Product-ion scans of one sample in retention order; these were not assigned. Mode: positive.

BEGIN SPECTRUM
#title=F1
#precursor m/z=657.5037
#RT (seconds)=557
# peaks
1. 209.114: 618
2. 277.181: 158
3. 331.203: 113
4. 349.232: 125
5. 361.210: 119
6. 361.239: 265
7. 365.229: 107
8. 373.228: 330
9. 375.218: 309
10. 375.254: 244
11. 377.264: 999
12. 378.256: 166
13. 399.211: 131
14. 654.444: 141
15. 655.383: 106
16. 655.453: 399
17. 655.486: 450
18. 657.495: 855
END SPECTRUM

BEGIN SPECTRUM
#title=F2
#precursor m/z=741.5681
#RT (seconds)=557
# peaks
1. 142.943: 37
2. 345.189: 23
3. 457.324: 24
4. 484.302: 23
5. 485.139: 30
6. 485.324: 999
7. 486.330: 325
8. 487.280: 23
9. 487.325: 40
10. 615.404: 22
11. 737.538: 22
12. 738.546: 56
13. 739.587: 304
14. 741.565: 891
END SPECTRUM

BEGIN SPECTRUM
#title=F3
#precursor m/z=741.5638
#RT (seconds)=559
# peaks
1. 142.947: 99
2. 179.153: 62
3. 305.207: 44
4. 427.316: 56
5. 446.233: 63
6. 447.085: 58
7. 447.256: 51
8. 457.333: 50
9. 485.322: 999
10. 486.200: 45
11. 486.326: 306
12. 487.326: 128
13. 737.545: 59
14. 737.675: 49
15. 738.514: 49
16. 739.393: 44
17. 739.578: 428
18. 741.559: 718
END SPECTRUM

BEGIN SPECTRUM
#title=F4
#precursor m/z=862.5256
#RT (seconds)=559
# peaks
1. 148.007: 74
2. 389.282: 47
3. 526.279: 116
4. 528.317: 89
5. 542.280: 49
6. 544.283: 85
7. 560.301: 98
8. 562.318: 54
9. 568.295: 50
10. 584.296: 999
11. 585.300: 171
12. 586.298: 97
13. 858.550: 59
14. 859.213: 64
15. 859.558: 94
16. 859.622: 74
17. 860.620: 76
18. 862.520: 982
END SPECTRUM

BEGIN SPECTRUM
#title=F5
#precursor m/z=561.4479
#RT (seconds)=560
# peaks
1. 147.999: 56
2. 169.098: 51
3. 171.121: 48
4. 175.153: 51
5. 305.140: 53
6. 305.204: 996
7. 306.177: 70
8. 306.209: 153
9. 307.226: 198
10. 331.223: 66
11. 333.214: 116
12. 333.246: 91
13. 504.318: 50
14. 505.303: 90
15. 528.279: 67
16. 559.386: 73
17. 559.443: 175
18. 561.448: 999
END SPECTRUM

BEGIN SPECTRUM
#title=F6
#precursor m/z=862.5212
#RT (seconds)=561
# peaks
1. 148.004: 100
2. 163.114: 45
3. 327.183: 50
4. 333.231: 52
5. 526.304: 112
6. 544.320: 68
7. 545.318: 46
8. 568.292: 52
9. 571.277: 58
10. 572.293: 90
11. 582.297: 62
12. 584.298: 686
13. 585.283: 203
14. 586.283: 61
15. 858.585: 46
16. 859.575: 82
17. 860.547: 105
18. 862.528: 999
END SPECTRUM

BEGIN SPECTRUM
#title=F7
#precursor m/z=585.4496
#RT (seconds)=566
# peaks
1. 107.057: 71
2. 145.106: 42
3. 175.150: 40
4. 289.201: 54
5. 303.186: 60
6. 305.212: 214
7. 306.206: 66
8. 321.244: 83
9. 327.194: 51
10. 329.206: 896
11. 330.213: 123
12. 331.221: 999
13. 332.234: 158
14. 333.238: 351
15. 557.989: 41
16. 558.028: 60
17. 583.441: 129
18. 585.449: 479
END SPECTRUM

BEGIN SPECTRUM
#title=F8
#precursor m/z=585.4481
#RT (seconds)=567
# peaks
1. 121.105: 63
2. 133.107: 70
3. 293.190: 66
4. 302.218: 65
5. 303.196: 69
6. 305.207: 339
7. 306.220: 86
8. 327.198: 66
9. 329.117: 74
10. 329.204: 790
11. 330.167: 71
12. 330.200: 139
13. 331.166: 136
14. 331.221: 999
15. 332.223: 222
16. 333.238: 647
17. 583.420: 149
18. 585.449: 893
END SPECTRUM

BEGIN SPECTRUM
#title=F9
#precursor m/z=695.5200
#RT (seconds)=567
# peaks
1. 142.942: 212
2. 281.195: 40
3. 315.216: 38
4. 375.213: 39
5. 411.149: 36
6. 413.248: 35
7. 415.269: 49
8. 417.256: 87
9. 438.301: 37
10. 438.339: 58
11. 439.330: 60
12. 441.247: 57
13. 692.434: 61
14. 692.524: 61
15. 693.455: 88
16. 693.499: 128
17. 693.567: 115
18. 695.524: 999
END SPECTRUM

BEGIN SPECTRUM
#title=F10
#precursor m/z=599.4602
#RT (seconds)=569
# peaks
1. 135.116: 65
2. 173.110: 69
3. 189.147: 64
4. 243.171: 81
5. 305.211: 253
6. 306.206: 66
7. 307.271: 75
8. 312.330: 65
9. 317.193: 117
10. 319.222: 73
11. 331.219: 91
12. 332.228: 121
13. 333.238: 67
14. 343.221: 205
15. 345.232: 131
16. 347.262: 88
17. 597.453: 172
18. 599.463: 999
END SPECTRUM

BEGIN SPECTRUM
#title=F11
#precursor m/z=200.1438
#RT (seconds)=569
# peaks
1. 143.079: 56
2. 157.042: 35
3. 157.091: 82
4. 158.069: 49
5. 165.084: 44
6. 168.088: 42
7. 169.085: 33
8. 170.056: 36
9. 170.098: 751
10. 171.105: 313
11. 172.096: 51
12. 175.068: 87
13. 181.123: 39
14. 182.094: 51
15. 184.110: 47
16. 198.127: 96
17. 200.145: 999
END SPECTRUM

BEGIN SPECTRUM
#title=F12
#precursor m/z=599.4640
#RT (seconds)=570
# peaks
1. 159.121: 92
2. 198.130: 62
3. 289.207: 68
4. 305.211: 134
5. 312.331: 59
6. 317.210: 226
7. 319.197: 86
8. 319.236: 102
9. 329.210: 62
10. 331.218: 181
11. 332.224: 99
12. 333.246: 84
13. 343.147: 79
14. 344.232: 62
15. 345.244: 116
16. 347.239: 65
17. 597.480: 78
18. 599.460: 999
END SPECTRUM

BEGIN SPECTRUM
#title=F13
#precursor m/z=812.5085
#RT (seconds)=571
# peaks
1. 142.939: 69
2. 146.984: 79
3. 148.007: 64
4. 184.073: 138
5. 526.302: 131
6. 528.293: 73
7. 529.254: 58
8. 533.311: 53
9. 533.355: 62
10. 546.331: 73
11. 559.264: 124
12. 560.274: 65
13. 584.297: 558
14. 585.298: 271
15. 691.567: 93
16. 809.512: 63
17. 810.524: 68
18. 812.515: 999
END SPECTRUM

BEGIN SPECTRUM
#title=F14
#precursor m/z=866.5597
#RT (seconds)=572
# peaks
1. 142.941: 52
2. 528.312: 56
3. 543.266: 50
4. 564.339: 61
5. 568.336: 49
6. 581.256: 54
7. 584.165: 64
8. 584.299: 963
9. 585.304: 242
10. 586.264: 85
11. 586.301: 99
12. 799.511: 64
13. 800.516: 59
14. 862.533: 201
15. 863.424: 64
16. 863.520: 273
17. 864.526: 238
18. 866.553: 999
END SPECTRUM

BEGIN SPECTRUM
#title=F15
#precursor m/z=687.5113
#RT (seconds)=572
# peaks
1. 331.223: 145
2. 333.226: 77
3. 334.310: 71
4. 369.294: 73
5. 397.244: 108
6. 403.237: 78
7. 404.271: 83
8. 405.261: 106
9. 407.271: 90
10. 429.263: 105
11. 431.279: 751
12. 432.278: 271
13. 617.470: 66
14. 684.484: 78
15. 685.436: 288
16. 685.483: 328
17. 685.527: 292
18. 687.513: 999
END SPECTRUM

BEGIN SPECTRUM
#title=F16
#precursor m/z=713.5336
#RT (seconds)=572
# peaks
1. 105.073: 96
2. 164.912: 105
3. 305.195: 93
4. 331.189: 160
5. 331.228: 231
6. 431.277: 919
7. 432.247: 122
8. 432.282: 267
9. 433.268: 187
10. 455.325: 99
11. 645.516: 101
12. 709.543: 93
13. 710.526: 184
14. 711.355: 101
15. 711.452: 118
16. 711.527: 171
17. 711.562: 147
18. 713.534: 999
END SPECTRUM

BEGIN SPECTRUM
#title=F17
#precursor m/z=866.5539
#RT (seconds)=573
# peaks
1. 142.941: 70
2. 543.297: 32
3. 562.275: 39
4. 584.291: 424
5. 584.367: 31
6. 585.302: 217
7. 586.289: 109
8. 587.235: 32
9. 741.593: 36
10. 797.510: 47
11. 798.516: 32
12. 799.424: 43
13. 801.490: 31
14. 863.533: 143
15. 864.491: 50
16. 864.537: 119
17. 864.575: 80
18. 866.561: 999
END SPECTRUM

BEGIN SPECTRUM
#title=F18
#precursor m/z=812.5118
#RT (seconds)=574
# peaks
1. 142.940: 225
2. 146.985: 113
3. 148.007: 272
4. 184.075: 205
5. 526.298: 409
6. 527.291: 92
7. 528.320: 99
8. 529.249: 81
9. 544.256: 81
10. 544.309: 155
11. 559.256: 207
12. 560.288: 146
13. 562.302: 145
14. 584.301: 675
15. 585.316: 190
16. 691.563: 83
17. 809.579: 106
18. 812.508: 999
END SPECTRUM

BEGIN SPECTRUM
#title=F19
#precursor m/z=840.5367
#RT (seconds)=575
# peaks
1. 142.941: 59
2. 148.007: 296
3. 526.292: 395
4. 527.299: 99
5. 544.300: 177
6. 545.327: 58
7. 559.252: 67
8. 560.283: 51
9. 562.311: 80
10. 584.194: 57
11. 584.292: 698
12. 585.303: 192
13. 586.301: 75
14. 719.568: 52
15. 837.604: 70
16. 838.411: 117
17. 838.527: 744
18. 840.537: 999
END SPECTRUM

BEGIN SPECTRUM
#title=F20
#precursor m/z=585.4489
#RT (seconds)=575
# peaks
1. 109.108: 79
2. 171.006: 45
3. 282.278: 84
4. 293.199: 47
5. 303.187: 52
6. 305.205: 158
7. 327.225: 56
8. 329.161: 51
9. 329.211: 304
10. 330.213: 110
11. 331.224: 439
12. 332.224: 52
13. 333.233: 170
14. 359.263: 75
15. 529.381: 52
16. 583.396: 47
17. 583.442: 48
18. 585.447: 999
END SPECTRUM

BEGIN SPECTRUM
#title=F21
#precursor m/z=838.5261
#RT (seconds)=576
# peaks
1. 148.006: 61
2. 526.253: 47
3. 526.290: 90
4. 527.272: 33
5. 527.306: 47
6. 528.307: 51
7. 544.301: 30
8. 545.326: 63
9. 562.301: 35
10. 568.297: 27
11. 584.219: 71
12. 584.297: 690
13. 585.299: 220
14. 586.287: 60
15. 835.608: 34
16. 836.499: 44
17. 836.623: 30
18. 838.521: 999
END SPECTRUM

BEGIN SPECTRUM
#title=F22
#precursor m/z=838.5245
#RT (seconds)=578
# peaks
1. 148.006: 92
2. 526.292: 108
3. 528.314: 32
4. 544.304: 61
5. 559.217: 24
6. 559.258: 38
7. 562.309: 32
8. 562.329: 36
9. 568.302: 25
10. 578.305: 25
11. 582.280: 29
12. 583.282: 34
13. 584.191: 49
14. 584.299: 758
15. 585.302: 237
16. 586.284: 54
17. 836.558: 33
18. 838.523: 999
END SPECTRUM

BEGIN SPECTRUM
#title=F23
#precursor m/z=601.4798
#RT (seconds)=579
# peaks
1. 95.098: 46
2. 195.113: 50
3. 201.160: 54
4. 305.210: 352
5. 306.211: 103
6. 307.229: 85
7. 308.234: 51
8. 309.240: 61
9. 317.192: 54
10. 333.218: 169
11. 333.243: 214
12. 334.252: 69
13. 335.216: 47
14. 335.251: 101
15. 344.238: 53
16. 599.391: 46
17. 599.456: 191
18. 601.479: 999
END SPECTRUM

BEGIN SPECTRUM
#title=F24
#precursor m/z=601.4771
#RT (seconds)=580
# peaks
1. 109.105: 32
2. 175.149: 48
3. 245.227: 37
4. 275.204: 32
5. 279.246: 29
6. 305.209: 260
7. 307.224: 169
8. 317.242: 33
9. 321.234: 35
10. 329.195: 30
11. 333.243: 193
12. 334.241: 116
13. 335.186: 30
14. 335.252: 102
15. 336.250: 32
16. 599.430: 32
17. 599.476: 72
18. 601.476: 999
END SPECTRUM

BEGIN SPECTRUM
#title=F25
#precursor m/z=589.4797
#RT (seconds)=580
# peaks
1. 224.054: 21
2. 226.943: 19
3. 305.205: 37
4. 306.185: 19
5. 330.207: 19
6. 331.219: 158
7. 332.223: 46
8. 333.135: 32
9. 333.238: 873
10. 334.244: 216
11. 335.192: 30
12. 335.251: 52
13. 586.314: 18
14. 586.452: 43
15. 587.294: 20
16. 587.397: 63
17. 587.458: 153
18. 589.477: 999
END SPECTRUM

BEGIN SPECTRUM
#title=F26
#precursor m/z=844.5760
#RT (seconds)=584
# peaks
1. 142.940: 187
2. 148.005: 588
3. 526.293: 999
4. 527.300: 369
5. 528.263: 114
6. 528.302: 230
7. 544.219: 147
8. 544.306: 300
9. 545.311: 273
10. 559.252: 134
11. 562.312: 260
12. 584.301: 119
13. 586.300: 222
14. 840.525: 399
15. 841.531: 613
16. 842.504: 230
17. 842.534: 239
18. 844.572: 298
END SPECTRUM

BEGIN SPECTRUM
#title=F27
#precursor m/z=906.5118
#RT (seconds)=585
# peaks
1. 124.087: 48
2. 164.921: 51
3. 528.299: 68
4. 584.292: 203
5. 586.278: 58
6. 627.379: 50
7. 685.405: 57
8. 838.343: 51
9. 838.531: 999
10. 839.447: 119
11. 839.525: 476
12. 840.421: 65
13. 840.499: 177
14. 840.547: 262
15. 841.479: 65
16. 841.525: 159
17. 903.653: 44
18. 904.643: 46
END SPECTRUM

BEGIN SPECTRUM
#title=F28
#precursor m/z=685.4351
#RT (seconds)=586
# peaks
1. 685.435: 999
END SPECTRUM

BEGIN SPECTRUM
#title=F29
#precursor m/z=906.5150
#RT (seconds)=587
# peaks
1. 145.112: 36
2. 528.302: 29
3. 546.309: 29
4. 559.252: 49
5. 584.158: 37
6. 584.300: 181
7. 585.302: 30
8. 637.417: 30
9. 838.213: 46
10. 838.302: 35
11. 838.378: 83
12. 838.522: 999
13. 839.525: 650
14. 840.538: 348
15. 841.536: 110
16. 842.466: 48
17. 903.625: 48
18. 904.608: 29
END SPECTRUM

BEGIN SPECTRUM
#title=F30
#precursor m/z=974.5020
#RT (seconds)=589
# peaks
1. 142.938: 72
2. 249.895: 52
3. 326.188: 51
4. 432.431: 55
5. 585.308: 99
6. 838.335: 52
7. 838.527: 999
8. 839.528: 633
9. 840.404: 71
10. 840.455: 103
11. 840.524: 342
12. 841.534: 125
13. 842.517: 78
14. 843.513: 56
15. 970.688: 88
16. 971.690: 60
17. 971.764: 75
18. 972.665: 152
END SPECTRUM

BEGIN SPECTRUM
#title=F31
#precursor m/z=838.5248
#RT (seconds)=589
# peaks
1. 148.008: 44
2. 526.294: 21
3. 559.245: 17
4. 562.323: 13
5. 582.285: 31
6. 584.297: 553
7. 585.140: 13
8. 585.198: 13
9. 585.301: 157
10. 586.302: 48
11. 838.524: 999
END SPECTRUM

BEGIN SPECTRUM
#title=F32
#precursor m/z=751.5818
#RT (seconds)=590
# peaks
1. 142.944: 47
2. 161.140: 36
3. 331.225: 97
4. 383.222: 43
5. 469.171: 48
6. 469.328: 999
7. 470.335: 217
8. 471.342: 39
9. 485.330: 35
10. 497.333: 35
11. 613.491: 36
12. 615.500: 32
13. 616.474: 64
14. 683.567: 66
15. 685.423: 48
16. 748.572: 74
17. 749.566: 177
18. 751.575: 797
END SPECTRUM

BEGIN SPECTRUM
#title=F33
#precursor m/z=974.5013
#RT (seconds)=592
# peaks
1. 264.269: 52
2. 419.296: 46
3. 528.283: 61
4. 562.331: 45
5. 584.302: 62
6. 585.289: 83
7. 836.526: 55
8. 837.522: 53
9. 838.374: 71
10. 838.524: 999
11. 839.528: 650
12. 840.454: 118
13. 840.538: 225
14. 841.530: 148
15. 970.525: 46
16. 971.642: 78
17. 971.711: 58
18. 972.621: 81
END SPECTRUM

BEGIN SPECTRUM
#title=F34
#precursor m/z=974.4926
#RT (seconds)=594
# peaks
1. 142.941: 54
2. 226.950: 68
3. 584.287: 84
4. 584.312: 88
5. 585.312: 87
6. 836.492: 65
7. 838.527: 999
8. 839.464: 133
9. 839.528: 600
10. 840.441: 64
11. 840.511: 227
12. 841.503: 94
13. 841.544: 160
14. 842.517: 65
15. 864.525: 52
16. 971.660: 109
17. 971.805: 54
18. 972.722: 98
END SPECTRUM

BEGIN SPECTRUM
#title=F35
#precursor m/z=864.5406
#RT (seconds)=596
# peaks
1. 148.005: 37
2. 526.297: 90
3. 568.297: 77
4. 569.257: 32
5. 582.278: 36
6. 583.301: 38
7. 584.195: 54
8. 584.295: 667
9. 585.230: 40
10. 585.299: 286
11. 585.379: 43
12. 586.301: 74
13. 798.434: 33
14. 798.604: 39
15. 862.469: 73
16. 862.510: 94
17. 862.567: 74
18. 864.534: 999
END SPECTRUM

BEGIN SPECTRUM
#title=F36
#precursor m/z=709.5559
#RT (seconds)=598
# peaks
1. 142.929: 497
2. 142.945: 761
3. 333.204: 365
4. 351.230: 412
5. 427.291: 999
6. 428.268: 381
7. 428.303: 481
8. 431.282: 730
9. 445.326: 365
10. 495.262: 444
11. 640.488: 365
12. 642.508: 386
13. 706.506: 629
14. 707.353: 502
15. 707.512: 767
END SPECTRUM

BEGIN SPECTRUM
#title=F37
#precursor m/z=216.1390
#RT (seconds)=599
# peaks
1. 154.070: 22
2. 155.079: 21
3. 156.085: 92
4. 167.067: 21
5. 168.084: 427
6. 169.069: 31
7. 169.090: 95
8. 170.098: 96
9. 180.087: 39
10. 181.092: 21
11. 182.098: 132
12. 183.109: 52
13. 196.110: 21
14. 198.067: 34
15. 198.129: 999
16. 199.130: 151
END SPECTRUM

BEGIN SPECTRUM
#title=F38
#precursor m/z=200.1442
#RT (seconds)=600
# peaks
1. 143.073: 36
2. 157.093: 96
3. 158.056: 50
4. 168.084: 42
5. 169.082: 41
6. 170.097: 628
7. 171.074: 50
8. 171.107: 545
9. 172.113: 54
10. 175.066: 31
11. 181.119: 34
12. 182.123: 37
13. 183.108: 54
14. 184.114: 88
15. 185.124: 47
16. 187.139: 33
17. 198.125: 66
18. 200.144: 999
END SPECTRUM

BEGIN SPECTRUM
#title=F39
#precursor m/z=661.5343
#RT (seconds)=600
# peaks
1. 208.104: 46
2. 209.117: 286
3. 210.101: 60
4. 242.215: 48
5. 277.175: 121
6. 297.126: 46
7. 333.250: 52
8. 364.266: 64
9. 375.254: 47
10. 377.188: 78
11. 377.265: 999
12. 378.269: 174
13. 379.253: 58
14. 381.300: 46
15. 383.257: 67
16. 659.337: 49
17. 659.454: 81
18. 659.524: 171
END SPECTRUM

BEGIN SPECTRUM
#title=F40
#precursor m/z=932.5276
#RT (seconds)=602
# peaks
1. 582.295: 49
2. 584.188: 57
3. 584.252: 85
4. 584.307: 131
5. 649.394: 47
6. 653.438: 55
7. 862.522: 79
8. 863.496: 78
9. 864.533: 999
10. 865.372: 60
11. 865.539: 546
12. 866.391: 54
13. 866.556: 404
14. 867.481: 91
15. 867.554: 148
16. 868.536: 115
17. 929.675: 56
18. 930.667: 67
END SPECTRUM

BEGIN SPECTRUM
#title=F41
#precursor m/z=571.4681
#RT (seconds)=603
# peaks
1. 121.101: 28
2. 123.124: 28
3. 235.204: 34
4. 245.229: 30
5. 277.210: 112
6. 289.138: 34
7. 289.212: 797
8. 290.179: 41
9. 290.220: 130
10. 303.230: 29
11. 305.249: 126
12. 317.245: 999
13. 318.158: 38
14. 318.247: 265
15. 569.291: 29
END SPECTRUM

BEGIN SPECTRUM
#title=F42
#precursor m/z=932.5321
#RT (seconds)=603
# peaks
1. 166.923: 52
2. 184.071: 43
3. 289.216: 52
4. 584.300: 218
5. 585.294: 64
6. 862.508: 56
7. 864.314: 42
8. 864.536: 999
9. 865.540: 541
10. 866.457: 111
11. 866.563: 346
12. 867.542: 219
13. 868.513: 54
14. 868.568: 102
15. 929.695: 46
16. 930.503: 46
17. 930.651: 94
18. 930.760: 49
END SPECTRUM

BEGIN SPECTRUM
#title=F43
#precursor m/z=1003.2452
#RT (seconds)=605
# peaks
1. 299.060: 69
2. 355.070: 157
3. 356.071: 144
4. 357.068: 134
5. 359.030: 121
6. 360.032: 54
7. 361.036: 52
8. 371.113: 57
9. 372.090: 57
10. 429.093: 54
11. 430.103: 52
12. 584.306: 81
13. 864.413: 55
14. 864.540: 377
15. 865.539: 284
16. 866.559: 169
17. 867.565: 91
18. 1003.250: 999
END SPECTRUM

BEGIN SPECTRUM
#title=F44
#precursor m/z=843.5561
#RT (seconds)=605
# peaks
1. 148.009: 755
2. 150.006: 147
3. 526.292: 999
4. 527.293: 365
5. 528.297: 147
6. 544.301: 363
7. 545.305: 204
8. 560.306: 251
9. 562.321: 228
10. 578.308: 136
11. 584.309: 207
12. 585.313: 138
13. 586.303: 181
14. 839.534: 299
15. 840.542: 505
16. 841.471: 183
17. 841.553: 340
18. 843.556: 225
END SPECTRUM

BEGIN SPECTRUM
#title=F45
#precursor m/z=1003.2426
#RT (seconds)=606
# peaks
1. 167.056: 43
2. 299.058: 100
3. 300.057: 41
4. 303.020: 47
5. 355.069: 198
6. 356.057: 76
7. 359.027: 102
8. 360.030: 69
9. 371.102: 70
10. 372.100: 52
11. 373.098: 46
12. 431.086: 59
13. 864.540: 310
14. 865.539: 192
15. 866.538: 131
16. 867.536: 73
17. 868.547: 59
18. 1003.243: 999
END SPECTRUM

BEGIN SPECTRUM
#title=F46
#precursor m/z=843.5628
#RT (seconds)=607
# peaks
1. 148.007: 651
2. 526.188: 149
3. 526.293: 999
4. 527.294: 294
5. 528.311: 132
6. 544.307: 181
7. 545.325: 121
8. 559.266: 108
9. 562.302: 359
10. 563.328: 110
11. 578.309: 152
12. 580.328: 112
13. 584.303: 175
14. 585.295: 190
15. 717.521: 97
16. 839.525: 253
17. 840.523: 217
18. 841.532: 223
END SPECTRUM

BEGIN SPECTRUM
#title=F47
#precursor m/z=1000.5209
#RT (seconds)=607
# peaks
1. 167.053: 184
2. 223.058: 146
3. 225.040: 163
4. 285.015: 225
5. 299.063: 313
6. 300.066: 153
7. 355.066: 287
8. 359.033: 204
9. 371.102: 237
10. 372.102: 189
11. 429.088: 181
12. 584.302: 130
13. 864.541: 999
14. 865.538: 805
15. 866.473: 140
16. 866.553: 415
17. 867.575: 135
18. 996.672: 130
END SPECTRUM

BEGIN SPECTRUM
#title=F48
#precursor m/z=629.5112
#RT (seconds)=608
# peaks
1. 174.966: 28
2. 180.147: 22
3. 282.229: 28
4. 289.195: 37
5. 299.061: 35
6. 317.235: 42
7. 333.137: 31
8. 333.238: 416
9. 334.239: 107
10. 335.254: 199
11. 336.257: 37
12. 347.252: 44
13. 348.229: 24
14. 626.311: 26
15. 626.473: 25
16. 627.417: 27
17. 627.491: 98
18. 629.510: 999
END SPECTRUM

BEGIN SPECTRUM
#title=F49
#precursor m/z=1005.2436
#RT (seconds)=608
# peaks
1. 356.070: 95
2. 372.075: 116
3. 584.304: 103
4. 585.305: 130
5. 586.311: 79
6. 799.480: 93
7. 838.432: 88
8. 838.510: 182
9. 839.514: 97
10. 864.531: 349
11. 865.532: 487
12. 866.450: 117
13. 866.557: 558
14. 867.468: 140
15. 867.541: 165
16. 868.535: 121
17. 1003.245: 999
18. 1005.232: 622
END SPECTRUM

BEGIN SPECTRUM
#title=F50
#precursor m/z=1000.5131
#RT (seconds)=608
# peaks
1. 299.043: 94
2. 355.054: 114
3. 356.078: 99
4. 358.067: 75
5. 359.025: 172
6. 360.038: 93
7. 429.092: 98
8. 544.255: 96
9. 584.300: 141
10. 863.542: 78
11. 864.447: 211
12. 864.543: 999
13. 865.440: 109
14. 865.546: 481
15. 866.482: 144
16. 866.541: 330
17. 867.500: 99
18. 867.553: 148
END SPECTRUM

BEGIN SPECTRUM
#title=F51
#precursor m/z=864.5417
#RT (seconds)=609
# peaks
1. 526.259: 14
2. 543.268: 26
3. 568.306: 34
4. 582.284: 47
5. 583.293: 21
6. 584.188: 27
7. 584.299: 579
8. 585.192: 18
9. 585.307: 170
10. 586.297: 46
11. 681.533: 12
12. 799.517: 20
13. 862.418: 16
14. 862.518: 49
15. 864.540: 999
END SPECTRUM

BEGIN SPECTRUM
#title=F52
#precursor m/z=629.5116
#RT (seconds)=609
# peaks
1. 107.974: 52
2. 132.984: 32
3. 265.041: 28
4. 303.234: 43
5. 333.152: 66
6. 333.201: 87
7. 333.239: 673
8. 334.232: 59
9. 335.250: 134
10. 336.243: 37
11. 626.484: 31
12. 627.399: 36
13. 627.495: 147
14. 629.512: 999
END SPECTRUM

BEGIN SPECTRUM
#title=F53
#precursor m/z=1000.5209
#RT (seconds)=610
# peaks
1. 226.935: 56
2. 355.082: 75
3. 356.061: 68
4. 543.273: 71
5. 584.284: 95
6. 799.516: 91
7. 838.515: 64
8. 862.435: 54
9. 862.525: 134
10. 864.153: 55
11. 864.307: 56
12. 864.411: 89
13. 864.539: 999
14. 865.559: 425
15. 866.459: 60
16. 866.556: 284
17. 867.554: 142
18. 997.739: 65
END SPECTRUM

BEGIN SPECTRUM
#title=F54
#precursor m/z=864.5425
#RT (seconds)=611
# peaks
1. 164.919: 14
2. 226.961: 10
3. 526.306: 9
4. 543.272: 26
5. 544.247: 17
6. 568.307: 31
7. 570.297: 9
8. 582.279: 27
9. 583.291: 27
10. 584.299: 410
11. 585.307: 171
12. 586.311: 40
13. 587.286: 9
14. 599.421: 9
15. 727.567: 9
16. 799.512: 14
17. 862.514: 44
18. 864.542: 999
END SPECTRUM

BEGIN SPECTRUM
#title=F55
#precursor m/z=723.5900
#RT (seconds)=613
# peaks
1. 109.071: 36
2. 142.937: 356
3. 164.925: 184
4. 166.916: 33
5. 176.073: 47
6. 215.179: 31
7. 226.956: 48
8. 397.145: 37
9. 438.273: 33
10. 438.332: 47
11. 469.282: 37
12. 685.415: 112
13. 686.416: 37
14. 719.552: 33
15. 720.533: 66
16. 721.502: 56
17. 721.593: 108
18. 723.587: 999
END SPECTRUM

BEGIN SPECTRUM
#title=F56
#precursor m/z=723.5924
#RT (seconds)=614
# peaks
1. 95.090: 38
2. 142.938: 340
3. 160.951: 33
4. 164.919: 321
5. 184.077: 39
6. 290.225: 36
7. 371.363: 33
8. 438.341: 54
9. 468.326: 39
10. 469.346: 36
11. 470.333: 46
12. 586.304: 36
13. 685.405: 93
14. 685.444: 114
15. 686.451: 68
16. 720.527: 40
17. 721.553: 51
18. 723.587: 999
END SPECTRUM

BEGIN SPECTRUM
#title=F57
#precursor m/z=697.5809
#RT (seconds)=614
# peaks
1. 142.942: 470
2. 144.936: 75
3. 160.951: 74
4. 161.153: 62
5. 333.226: 73
6. 399.340: 58
7. 415.276: 75
8. 599.514: 52
9. 629.346: 57
10. 629.502: 190
11. 630.496: 88
12. 655.391: 61
13. 694.492: 77
14. 694.574: 67
15. 695.559: 114
16. 697.576: 999
END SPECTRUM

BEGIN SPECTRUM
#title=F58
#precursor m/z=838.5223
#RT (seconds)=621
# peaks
1. 142.942: 51
2. 148.008: 170
3. 158.966: 59
4. 164.923: 50
5. 360.034: 51
6. 526.294: 249
7. 544.305: 94
8. 559.191: 51
9. 559.257: 71
10. 562.316: 55
11. 568.288: 49
12. 578.283: 72
13. 582.285: 89
14. 584.199: 64
15. 584.292: 387
16. 585.299: 186
17. 835.552: 56
18. 838.526: 999
END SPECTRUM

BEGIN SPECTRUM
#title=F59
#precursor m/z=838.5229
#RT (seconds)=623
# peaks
1. 142.941: 58
2. 148.008: 129
3. 357.072: 45
4. 526.290: 174
5. 544.310: 177
6. 559.277: 55
7. 560.278: 60
8. 582.289: 78
9. 584.216: 75
10. 584.294: 455
11. 585.293: 175
12. 586.271: 49
13. 586.312: 59
14. 721.615: 46
15. 824.578: 60
16. 836.497: 51
17. 836.646: 76
18. 838.525: 999
END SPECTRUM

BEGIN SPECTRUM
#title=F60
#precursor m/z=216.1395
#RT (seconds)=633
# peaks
1. 139.061: 25
2. 154.068: 40
3. 155.095: 21
4. 156.083: 112
5. 157.086: 24
6. 158.094: 24
7. 167.075: 24
8. 168.082: 381
9. 169.092: 48
10. 170.102: 70
11. 180.079: 28
12. 182.097: 116
13. 183.104: 70
14. 196.116: 23
15. 198.128: 999
16. 199.130: 129
END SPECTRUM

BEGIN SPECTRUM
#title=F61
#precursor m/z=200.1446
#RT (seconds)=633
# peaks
1. 118.069: 44
2. 119.080: 53
3. 143.078: 65
4. 157.091: 74
5. 168.085: 100
6. 170.099: 999
7. 171.104: 518
8. 172.109: 107
9. 175.064: 84
10. 185.117: 74
11. 198.130: 63
12. 200.145: 996
END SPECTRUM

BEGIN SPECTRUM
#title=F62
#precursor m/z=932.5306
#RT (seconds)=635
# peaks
1. 199.101: 46
2. 219.063: 54
3. 317.241: 51
4. 584.241: 53
5. 584.289: 106
6. 585.298: 105
7. 587.299: 50
8. 862.451: 91
9. 862.517: 76
10. 864.364: 84
11. 864.534: 999
12. 865.339: 51
13. 865.541: 507
14. 865.633: 62
15. 866.449: 55
16. 866.554: 384
17. 867.554: 121
18. 929.594: 52
END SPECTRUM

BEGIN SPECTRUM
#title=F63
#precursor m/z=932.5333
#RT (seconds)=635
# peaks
1. 232.909: 51
2. 317.252: 63
3. 353.190: 53
4. 529.300: 54
5. 584.301: 143
6. 585.315: 67
7. 799.517: 69
8. 862.552: 66
9. 863.514: 52
10. 864.540: 999
11. 865.539: 639
12. 866.474: 184
13. 866.545: 353
14. 867.456: 70
15. 867.554: 189
16. 868.561: 147
17. 929.687: 73
18. 930.627: 52
END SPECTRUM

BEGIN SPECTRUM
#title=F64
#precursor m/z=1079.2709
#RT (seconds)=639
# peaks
1. 142.948: 44
2. 167.057: 53
3. 299.069: 66
4. 301.046: 79
5. 357.071: 90
6. 362.008: 51
7. 371.104: 53
8. 373.099: 96
9. 449.109: 52
10. 841.512: 47
11. 856.499: 53
12. 1010.743: 67
13. 1076.855: 65
14. 1077.020: 93
15. 1077.071: 67
16. 1077.261: 999
17. 1077.719: 55
18. 1079.263: 756
END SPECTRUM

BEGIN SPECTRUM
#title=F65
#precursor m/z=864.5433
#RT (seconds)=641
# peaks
1. 568.309: 62
2. 569.306: 28
3. 582.289: 50
4. 583.283: 25
5. 584.203: 31
6. 584.299: 555
7. 585.170: 33
8. 585.304: 125
9. 586.302: 77
10. 611.398: 27
11. 799.473: 25
12. 799.530: 40
13. 862.425: 26
14. 862.526: 70
15. 864.537: 999
END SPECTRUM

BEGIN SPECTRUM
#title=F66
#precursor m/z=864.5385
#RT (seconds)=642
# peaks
1. 142.945: 73
2. 159.034: 42
3. 226.939: 40
4. 317.253: 58
5. 568.264: 57
6. 568.309: 72
7. 569.307: 39
8. 582.273: 112
9. 584.299: 728
10. 585.217: 46
11. 585.300: 206
12. 586.302: 95
13. 731.539: 56
14. 799.507: 54
15. 801.501: 42
16. 862.448: 54
17. 862.499: 97
18. 864.538: 999
END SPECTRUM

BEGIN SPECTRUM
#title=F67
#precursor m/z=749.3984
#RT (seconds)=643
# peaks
1. 104.109: 54
2. 142.941: 677
3. 164.922: 999
4. 379.216: 61
5. 382.200: 69
6. 383.162: 64
7. 681.421: 133
8. 747.530: 78
END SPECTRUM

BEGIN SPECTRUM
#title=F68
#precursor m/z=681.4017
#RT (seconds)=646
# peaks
1. 142.940: 999
2. 144.937: 118
3. 183.957: 54
4. 243.949: 61
5. 270.978: 88
6. 294.950: 61
7. 397.135: 53
8. 480.004: 61
9. 617.518: 56
10. 679.552: 57
END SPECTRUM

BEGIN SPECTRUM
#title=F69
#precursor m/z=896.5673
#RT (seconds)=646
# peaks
1. 226.947: 77
2. 321.229: 70
3. 360.241: 63
4. 575.516: 66
5. 639.432: 64
6. 708.556: 115
7. 825.440: 66
8. 825.546: 60
9. 826.476: 66
10. 826.528: 127
11. 827.468: 63
12. 827.529: 81
13. 828.513: 105
14. 892.691: 63
15. 893.656: 89
16. 894.551: 196
17. 894.651: 65
18. 896.574: 999
END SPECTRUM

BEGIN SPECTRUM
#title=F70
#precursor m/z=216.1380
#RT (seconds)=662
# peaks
1. 103.057: 23
2. 156.084: 51
3. 167.069: 29
4. 168.081: 226
5. 169.084: 99
6. 170.087: 29
7. 180.080: 48
8. 181.087: 46
9. 182.099: 99
10. 183.104: 50
11. 196.091: 21
12. 196.114: 37
13. 198.130: 999
14. 199.097: 25
15. 199.132: 138
16. 214.123: 30
END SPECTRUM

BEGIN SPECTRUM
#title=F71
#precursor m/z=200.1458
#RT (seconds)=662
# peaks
1. 141.069: 40
2. 143.075: 85
3. 157.088: 105
4. 158.058: 39
5. 167.078: 36
6. 168.083: 48
7. 170.060: 61
8. 170.098: 645
9. 170.153: 40
10. 171.106: 493
11. 175.057: 99
12. 181.114: 42
13. 198.121: 60
14. 200.144: 999
END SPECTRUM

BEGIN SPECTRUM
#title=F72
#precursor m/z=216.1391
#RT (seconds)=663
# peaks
1. 143.079: 32
2. 154.067: 70
3. 156.083: 167
4. 157.084: 50
5. 165.067: 22
6. 167.064: 21
7. 168.082: 501
8. 169.088: 84
9. 170.068: 27
10. 170.097: 59
11. 180.085: 24
12. 182.100: 144
13. 183.107: 102
14. 198.075: 23
15. 198.128: 999
16. 199.130: 222
17. 214.128: 22
END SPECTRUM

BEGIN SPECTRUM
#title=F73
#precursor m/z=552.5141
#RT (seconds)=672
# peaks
1. 121.109: 30
2. 157.087: 48
3. 245.100: 37
4. 534.334: 31
5. 534.497: 999
6. 535.501: 397
7. 536.505: 158
8. 550.559: 28
9. 550.621: 34
10. 552.510: 238
END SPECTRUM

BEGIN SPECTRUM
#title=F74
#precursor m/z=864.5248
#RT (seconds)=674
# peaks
1. 135.116: 180
2. 176.068: 175
3. 194.057: 183
4. 322.900: 193
5. 568.333: 227
6. 582.292: 332
7. 584.294: 999
8. 585.292: 474
9. 586.285: 271
10. 861.655: 188
11. 862.434: 224
12. 862.491: 191
13. 862.538: 278
END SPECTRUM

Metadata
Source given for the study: animalia
MS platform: maXis
Preparation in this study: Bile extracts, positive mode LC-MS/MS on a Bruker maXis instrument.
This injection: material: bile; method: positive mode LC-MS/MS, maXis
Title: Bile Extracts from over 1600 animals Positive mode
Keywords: Bile Acids, Animals, Bile Salts
